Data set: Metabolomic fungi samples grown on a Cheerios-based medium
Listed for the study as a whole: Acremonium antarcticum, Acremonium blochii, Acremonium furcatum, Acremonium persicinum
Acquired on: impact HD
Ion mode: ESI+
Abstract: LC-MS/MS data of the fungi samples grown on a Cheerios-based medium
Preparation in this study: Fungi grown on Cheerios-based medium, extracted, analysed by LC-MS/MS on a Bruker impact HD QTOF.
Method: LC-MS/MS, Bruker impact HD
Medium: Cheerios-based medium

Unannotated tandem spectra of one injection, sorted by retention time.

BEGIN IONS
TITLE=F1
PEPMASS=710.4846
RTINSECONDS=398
330.1346 100
376.1408 94
302.1399 74
284.1292 72
348.1454 72
286.1443 45
386.1976 42
394.1507 29
358.1292 28
404.2076 27
312.1236 26
332.1494 23
314.1392 22
377.1437 20
331.1378 20
304.1538 19
358.2036 18
450.2141 18
256.1341 18
303.1421 16
285.1314 15
349.1489 13
506.2762 13
260.1287 12
387.2007 11
274.1446 10
276.1601 10
258.1491 10
460.2701 9
374.1246 8
287.1468 8
320.1515 7
366.1549 7
405.2115 7
179.0342 7
422.2207 6
END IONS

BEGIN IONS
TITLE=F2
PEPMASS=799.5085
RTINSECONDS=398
799.5082 100
407.2408 33
488.2985 25
578.3519 21
577.3484 13
429.2036 12
732.4695 12
663.4066 11
504.2732 9
652.4265 8
123.0416 8
489.3009 8
430.2029 7
503.2798 7
408.2409 6
579.3549 5
733.4651 5
373.2142 5
664.4148 4
651.4253 4
475.2790 4
181.0835 4
401.2129 4
550.3582 3
447.2069 3
360.2133 3
653.4286 3
387.2076 3
402.2108 3
219.1250 3
535.3230 3
179.0672 3
209.0786 3
490.3023 3
151.0757 3
385.1867 3
END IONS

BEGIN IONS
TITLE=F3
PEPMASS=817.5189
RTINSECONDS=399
817.5188 100
732.4653 4
761.4606 3
645.4064 1
733.4690 1
762.4592 1
646.4080 1
123.0437 1
END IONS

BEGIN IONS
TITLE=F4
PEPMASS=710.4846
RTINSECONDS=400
330.1350 100
284.1292 83
376.1400 75
302.1395 66
348.1450 60
386.1978 58
374.1243 41
286.1443 36
358.2032 30
312.1242 23
404.2077 23
331.1378 22
394.1509 22
256.1346 21
358.1301 21
377.1440 19
285.1314 18
314.1389 18
304.1559 17
430.1873 16
387.2006 16
346.1287 15
179.0347 14
460.2714 14
328.1197 13
303.1425 13
332.1487 12
349.1479 12
260.0937 12
258.1482 11
375.1265 11
300.1237 11
506.2763 11
274.1445 10
450.2155 10
260.1286 9
END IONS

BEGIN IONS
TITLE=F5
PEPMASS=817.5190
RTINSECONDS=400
817.5194 100
761.4513 3
123.0410 2
814.5225 1
137.0578 1
815.5291 1
645.4033 1
209.0796 1
651.4091 1
762.4541 1
181.0848 1
255.1206 1
279.1564 1
732.4583 1
730.4449 1
197.0775 1
813.5275 1
253.1069 1
211.0965 1
815.3934 1
END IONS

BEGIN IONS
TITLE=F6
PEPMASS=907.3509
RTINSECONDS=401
907.3499 100
651.4089 79
652.4125 26
407.2402 19
488.3002 10
653.4116 7
195.0990 6
649.3878 6
904.5549 6
253.1028 5
123.0450 4
408.2469 4
265.1054 4
137.0581 4
237.1130 4
386.1967 4
905.5412 4
221.1141 3
197.0778 3
473.2392 3
263.1259 3
267.1229 3
209.0759 3
528.2275 3
443.2270 3
489.3094 3
448.2075 3
195.0651 3
529.2659 3
255.1257 3
420.2012 3
504.2537 3
560.3932 3
193.1255 2
411.1955 2
166.0612 2
END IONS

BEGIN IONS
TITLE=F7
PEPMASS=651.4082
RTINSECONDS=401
651.4091 100
649.3933 51
595.3456 8
593.3299 6
596.3500 3
279.1577 3
594.3356 2
123.0428 2
209.0802 1
521.2734 1
357.1355 1
255.1222 1
519.2565 1
END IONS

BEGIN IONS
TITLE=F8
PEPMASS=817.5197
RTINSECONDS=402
817.5189 100
814.5281 6
761.4547 4
815.5338 3
237.1101 3
407.2455 2
645.4073 2
197.0793 2
181.0811 2
664.4188 2
251.1260 2
195.0994 2
325.1633 2
489.2969 2
408.2447 2
762.4654 2
311.1430 2
123.0423 1
267.1230 1
255.1175 1
193.0809 1
265.1101 1
253.1063 1
137.0581 1
223.0972 1
177.0884 1
209.0783 1
443.2294 1
646.4083 1
437.2173 1
441.2119 1
385.1805 1
313.1630 1
283.1181 1
365.1949 1
813.5129 1
END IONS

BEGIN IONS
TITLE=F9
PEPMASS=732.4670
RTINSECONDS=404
732.4663 100
730.4527 41
209.0782 8
123.0423 8
197.0794 6
676.4022 5
181.0844 5
253.1062 5
267.1214 5
369.1881 4
237.1108 4
137.0568 4
255.1236 4
195.1003 4
311.1475 4
124.0463 3
367.1752 3
253.1417 3
385.1855 3
151.0740 3
355.1365 3
415.1948 3
729.5059 3
391.2469 3
309.1682 3
223.0940 3
677.4051 2
679.4069 2
183.0618 2
251.1218 2
329.1604 2
179.0672 2
321.1670 2
369.1596 2
184.0735 2
323.1482 2
END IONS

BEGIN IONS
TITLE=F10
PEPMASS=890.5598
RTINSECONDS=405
890.5600 100
663.4058 9
627.3828 9
123.0411 4
639.3842 4
834.4934 3
628.3924 3
195.1001 3
629.3848 3
137.0573 3
181.0865 3
255.1182 3
253.1413 3
385.1902 3
253.1028 3
341.1588 3
664.4154 2
283.1159 2
459.2600 2
293.1355 2
665.4142 2
197.0817 2
887.5213 2
251.1236 2
311.1522 2
295.1539 2
635.4099 2
411.1969 2
443.2192 2
271.1203 2
415.1870 2
221.1111 2
277.1399 2
439.2051 2
207.0990 2
269.1338 2
END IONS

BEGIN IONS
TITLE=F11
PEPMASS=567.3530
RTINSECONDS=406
233.0819 100
261.0764 77
219.0661 67
187.0757 66
215.0718 50
317.1400 45
279.0851 44
289.1447 42
235.0957 42
263.0910 42
217.0865 39
275.1292 36
307.0798 34
207.1016 31
189.0914 30
243.0663 27
205.0865 26
173.0610 19
289.0717 18
181.0837 18
220.0663 16
123.0432 15
279.1202 14
261.1463 13
209.0779 13
159.0807 13
137.0577 13
245.0834 12
262.0804 11
318.1421 11
163.0730 10
161.0985 10
565.3420 10
264.0963 10
221.1150 10
323.1452 10
END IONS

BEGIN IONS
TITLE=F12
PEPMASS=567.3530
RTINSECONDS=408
215.0715 100
289.1436 85
317.1382 52
187.0758 44
233.0811 44
261.1495 36
243.0647 28
261.0756 26
275.1276 18
191.0711 16
173.0603 16
159.0808 16
205.0859 15
290.1498 15
216.0745 14
318.1415 14
175.0753 13
307.1540 12
363.2185 10
335.1521 9
209.0776 9
219.0645 9
235.0970 8
391.2180 8
279.0885 8
244.0705 7
247.1336 7
145.0656 7
237.1109 6
217.0847 6
188.0788 6
193.0844 6
262.1535 6
323.1534 6
223.0936 6
123.0434 6
END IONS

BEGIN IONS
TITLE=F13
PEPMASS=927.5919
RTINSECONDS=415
927.5916 100
616.3815 17
407.2416 16
617.3856 6
219.1245 5
408.2442 5
663.4053 4
279.1565 4
347.2083 3
151.0729 3
266.1489 3
925.6172 2
618.3874 1
664.4124 1
360.2165 1
488.2983 1
91.0401 1
291.1450 1
123.0426 1
705.4287 1
706.4393 1
409.2477 1
535.3221 1
237.1098 1
348.2135 1
502.2242 1
280.1620 1
489.3023 1
END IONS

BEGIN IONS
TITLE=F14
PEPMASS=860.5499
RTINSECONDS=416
860.5502 100
858.5345 7
804.4872 2
805.4914 1
END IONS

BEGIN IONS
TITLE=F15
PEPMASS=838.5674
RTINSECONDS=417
402.1560 100
384.1450 55
448.1608 52
458.2185 47
356.1505 34
420.1667 31
514.2814 29
430.1504 23
504.2255 23
403.1589 23
374.1611 21
338.1390 19
440.2067 16
476.2289 14
459.2228 13
385.1482 12
515.2840 11
532.2919 11
449.1649 10
412.2138 10
328.1563 10
634.3579 9
310.1440 9
421.1711 9
588.3526 8
578.2980 8
358.1647 8
357.1527 7
430.2218 7
505.2266 7
340.1557 7
441.2116 6
330.1713 6
339.1416 6
431.1544 6
560.2859 5
END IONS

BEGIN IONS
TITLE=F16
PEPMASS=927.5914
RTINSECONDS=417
927.5916 100
663.4090 17
279.1572 17
266.1500 13
860.5513 11
407.2418 10
664.4135 9
706.4397 7
360.2147 6
501.2247 6
861.5596 6
616.3841 5
502.2223 5
705.4324 4
151.0744 4
295.1515 3
209.0811 3
267.1530 3
488.3043 3
237.1119 3
280.1624 2
267.1226 2
780.5073 2
617.3946 2
779.5160 2
123.0413 2
441.2047 2
631.3660 2
575.2982 2
925.5713 2
408.2480 2
166.0952 2
255.1232 2
361.2162 2
251.1248 2
219.1203 2
END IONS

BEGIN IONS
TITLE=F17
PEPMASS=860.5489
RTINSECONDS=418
860.5491 100
858.5334 21
804.4861 3
805.4889 1
802.4709 1
END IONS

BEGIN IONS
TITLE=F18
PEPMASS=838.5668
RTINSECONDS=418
402.1553 100
384.1449 51
458.2168 45
448.1602 42
514.2802 35
356.1493 33
338.1386 28
420.1664 27
403.1582 23
430.1502 20
504.2223 19
374.1601 18
412.2119 17
440.2097 16
459.2214 15
515.2849 13
385.1465 13
476.2289 11
430.2231 11
532.2911 10
449.1631 10
310.1443 10
588.3558 10
328.1548 9
357.1532 9
486.2865 9
634.3622 8
375.1612 7
421.1653 7
358.1650 7
456.2020 7
340.1544 6
428.1349 6
438.1900 6
505.2275 5
431.1523 5
END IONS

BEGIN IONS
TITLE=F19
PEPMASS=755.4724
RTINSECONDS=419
755.4695 100
753.4513 12
319.0821 12
321.0975 8
431.2051 8
377.1619 7
301.0702 6
375.1442 6
365.0881 5
303.0857 5
433.2232 5
257.0819 5
357.1327 5
347.0780 5
367.1038 4
123.0418 4
699.4059 4
209.0787 4
421.1456 4
195.0979 3
423.1650 3
255.0634 3
333.1340 3
505.2808 3
275.0902 3
329.1404 3
137.0567 3
339.1099 3
320.0836 3
359.1493 3
125.0244 3
331.1566 3
181.0845 3
273.0735 2
369.1948 2
477.2153 2
END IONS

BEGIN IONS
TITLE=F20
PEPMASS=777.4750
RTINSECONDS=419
777.4751 100
721.4118 5
723.4282 4
722.4160 2
724.4328 1
123.0411 1
279.1562 1
649.3518 1
647.3375 1
415.1986 1
137.0552 1
209.0783 1
END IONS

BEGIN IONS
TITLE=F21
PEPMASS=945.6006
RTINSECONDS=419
945.6014 100
860.5457 3
942.6061 2
407.2436 2
861.5538 1
943.5970 1
941.6096 1
889.5414 1
253.1021 1
197.0786 1
267.1188 1
251.1238 1
488.3020 1
890.5314 1
137.0592 1
859.5376 1
177.0908 1
181.0826 1
237.1111 1
179.0672 1
408.2452 1
423.1989 1
455.2214 1
858.5300 1
123.0432 1
211.0956 1
515.2469 1
151.0731 1
341.1549 1
441.2100 1
311.1467 1
195.1007 1
223.0987 1
END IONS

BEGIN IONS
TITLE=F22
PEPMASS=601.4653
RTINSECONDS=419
601.4667 100
123.0412 28
295.1525 28
329.1581 26
599.2934 22
599.4587 21
313.1629 20
137.0558 16
181.0842 16
209.0784 15
255.1189 14
195.1003 13
197.0793 13
237.1080 12
253.1041 11
279.1524 9
211.0950 9
283.1150 9
311.1516 8
183.0654 8
235.1290 8
221.1146 8
267.1208 8
341.1570 7
279.1237 7
383.2047 7
179.1041 6
339.1793 6
123.0811 6
271.1196 6
321.1675 6
224.1013 6
239.1322 5
319.1862 5
469.2082 5
293.1700 5
END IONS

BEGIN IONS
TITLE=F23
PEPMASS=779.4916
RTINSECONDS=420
779.4919 100
777.4761 27
723.4297 4
721.4130 2
724.4308 2
722.4167 1
649.3593 1
END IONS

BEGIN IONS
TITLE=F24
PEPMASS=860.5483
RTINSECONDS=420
860.5480 100
858.5334 49
804.4842 3
802.4677 2
END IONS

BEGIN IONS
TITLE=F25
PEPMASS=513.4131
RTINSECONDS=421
513.4124 100
123.0417 11
181.0840 10
209.0789 8
137.0579 6
197.0789 6
237.1122 5
223.0945 5
267.1198 5
255.1218 5
193.0829 4
295.1507 4
195.0993 3
179.0680 3
271.1165 3
123.0814 3
511.2537 3
251.0871 3
325.1590 3
251.1263 3
295.1166 3
269.1346 3
183.0611 3
121.0617 3
221.1170 2
249.1075 2
265.1404 2
383.2080 2
253.1460 2
211.0918 2
281.1333 2
279.1213 2
283.1168 2
313.1594 2
164.0803 2
207.1002 2
END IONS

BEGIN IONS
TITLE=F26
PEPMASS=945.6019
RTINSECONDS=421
945.6011 100
942.6138 3
407.2377 2
943.6168 2
123.0413 2
889.5459 2
488.3048 2
408.2436 1
941.6028 1
195.0974 1
223.0928 1
137.0562 1
890.5445 1
383.2123 1
943.4725 1
197.0771 1
253.1046 1
253.1430 1
209.0789 1
266.1492 1
347.2046 1
441.2469 1
211.0953 1
181.0832 1
255.1200 1
517.2460 1
297.1289 1
497.2469 1
237.1060 1
779.4954 1
399.1976 1
773.4827 1
860.5635 1
943.5551 1
179.0697 1
267.1148 1
END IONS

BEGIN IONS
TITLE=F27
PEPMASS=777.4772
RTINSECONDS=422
777.4775 100
721.4151 5
723.4271 3
722.4183 2
279.1591 1
724.4318 1
647.3408 1
665.3470 1
703.4042 1
649.3589 1
END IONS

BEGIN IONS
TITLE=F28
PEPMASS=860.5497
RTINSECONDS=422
860.5509 100
858.5361 13
279.1573 3
804.4891 2
123.0412 2
805.4799 2
195.0990 2
266.1501 2
407.2414 2
443.2201 1
181.0857 1
211.0951 1
137.0559 1
255.1210 1
295.1551 1
267.1201 1
253.1049 1
251.1270 1
197.0783 1
779.5012 1
337.1627 1
283.1150 1
777.4711 1
369.1901 1
193.0815 1
499.2422 1
209.0789 1
453.2144 1
367.1703 1
802.4718 1
413.1804 1
179.0710 1
415.1969 1
425.1844 1
341.1598 1
409.2257 1
END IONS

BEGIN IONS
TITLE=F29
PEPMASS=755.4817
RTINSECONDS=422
755.4718 100
257.0819 42
331.1545 26
405.2274 26
433.2249 19
359.1505 16
229.0866 12
507.2956 12
303.1605 12
377.1613 11
479.3020 9
321.0977 9
349.1660 8
357.1337 8
303.0878 8
275.0923 7
375.1440 7
319.0852 7
431.2094 6
258.0839 6
125.0232 6
377.2343 6
434.2315 5
406.2313 5
301.0714 5
181.0843 4
367.1044 4
699.4077 4
179.0346 4
403.1384 4
347.0772 4
273.0782 4
123.0419 3
332.1591 3
477.2143 3
403.2115 3
END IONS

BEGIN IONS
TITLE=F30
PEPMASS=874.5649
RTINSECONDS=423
874.5646 100
872.5503 94
818.5034 3
816.4845 2
END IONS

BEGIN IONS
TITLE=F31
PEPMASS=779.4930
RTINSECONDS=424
779.4929 100
777.4781 15
723.4306 5
724.4332 2
721.4142 1
649.3583 1
123.0416 1
END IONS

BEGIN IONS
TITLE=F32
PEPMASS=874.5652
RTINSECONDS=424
874.5654 100
872.5518 91
816.4869 3
818.5045 2
END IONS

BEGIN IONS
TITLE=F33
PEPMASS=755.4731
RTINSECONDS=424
755.4723 100
257.0812 6
699.4109 4
331.1566 4
405.2291 3
433.2244 3
359.1500 3
303.1591 2
507.2975 2
229.0882 2
123.0424 1
479.3013 1
700.4166 1
753.4552 1
349.1620 1
137.0585 1
406.2277 1
275.0935 1
377.1642 1
258.0871 1
181.0843 1
625.3393 1
303.0864 1
332.1611 1
321.0982 1
385.1859 1
223.0947 1
209.0821 1
197.0797 1
480.3058 1
377.2369 1
360.1528 1
237.1107 1
END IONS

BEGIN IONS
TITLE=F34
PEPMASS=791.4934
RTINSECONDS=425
791.4940 100
735.4305 4
736.4344 2
661.3582 1
END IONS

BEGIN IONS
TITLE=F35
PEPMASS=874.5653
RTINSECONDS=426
872.5517 100
874.5652 93
791.4953 7
792.4930 4
816.4849 3
818.5001 2
END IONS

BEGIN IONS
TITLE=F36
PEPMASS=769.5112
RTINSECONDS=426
333.0984 100
389.1611 69
379.1043 66
315.0880 64
351.1090 58
445.2246 57
287.0929 34
371.1499 34
435.1676 28
361.0940 25
269.0816 23
305.1032 22
343.1555 21
334.1024 18
463.2340 18
446.2268 17
390.1648 17
767.4727 16
317.1039 16
289.1076 16
407.1731 16
519.2982 13
361.1653 12
316.0922 12
380.1075 11
335.1127 11
181.0505 11
352.1116 11
241.0874 10
259.0976 9
417.2296 9
261.1130 8
315.1608 8
565.3042 8
372.1540 8
271.0966 8
END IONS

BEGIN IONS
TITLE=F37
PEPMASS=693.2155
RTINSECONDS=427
693.2162 100
691.2013 13
333.0987 4
315.0875 3
389.1606 2
287.0942 2
351.1066 2
137.0575 2
123.0424 1
329.1571 1
690.1978 1
209.0791 1
445.2206 1
379.1042 1
334.1060 1
343.1581 1
181.0836 1
223.0969 1
691.4684 1
323.1471 1
293.1366 1
267.1198 1
361.0921 1
309.1720 1
255.1187 1
323.1142 1
263.1267 1
307.1606 1
390.1643 1
690.4980 1
663.2059 1
197.0775 1
269.0839 1
237.1100 1
625.1540 1
183.0641 1
END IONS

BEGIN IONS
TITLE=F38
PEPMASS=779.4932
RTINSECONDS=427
779.4926 100
777.4773 37
776.5240 16
255.1216 7
723.4285 5
137.0576 5
123.0429 4
775.5165 4
211.0941 4
455.2302 4
197.0795 4
209.0785 3
721.4138 3
193.0874 3
329.1608 3
649.3589 3
183.0632 3
279.1958 3
237.1115 3
341.1597 2
369.1978 2
403.1961 2
194.0867 2
265.1060 2
367.1691 2
424.2271 2
153.0500 2
401.1758 2
266.1081 2
283.1162 2
271.1160 2
415.1985 2
421.2091 2
465.2274 2
179.0695 2
393.1831 2
END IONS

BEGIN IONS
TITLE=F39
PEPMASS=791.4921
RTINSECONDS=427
791.4920 100
735.4282 5
736.4319 2
661.3566 1
737.4346 1
END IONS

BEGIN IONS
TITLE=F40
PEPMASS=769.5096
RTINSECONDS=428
333.0976 100
389.1602 69
315.0869 67
445.2222 58
379.1031 57
351.1081 55
287.0917 34
371.1498 33
435.1661 23
361.0927 22
269.0810 21
343.1560 21
463.2341 18
767.4697 18
305.1020 17
390.1645 16
446.2266 16
334.1022 16
361.1653 15
289.1076 14
316.0890 13
317.1015 13
407.1704 13
519.2968 13
181.0497 12
352.1129 11
380.1066 11
241.0854 10
417.2282 9
271.0973 9
565.2988 9
335.1111 8
259.0973 8
261.1137 8
315.1594 7
288.0945 7
END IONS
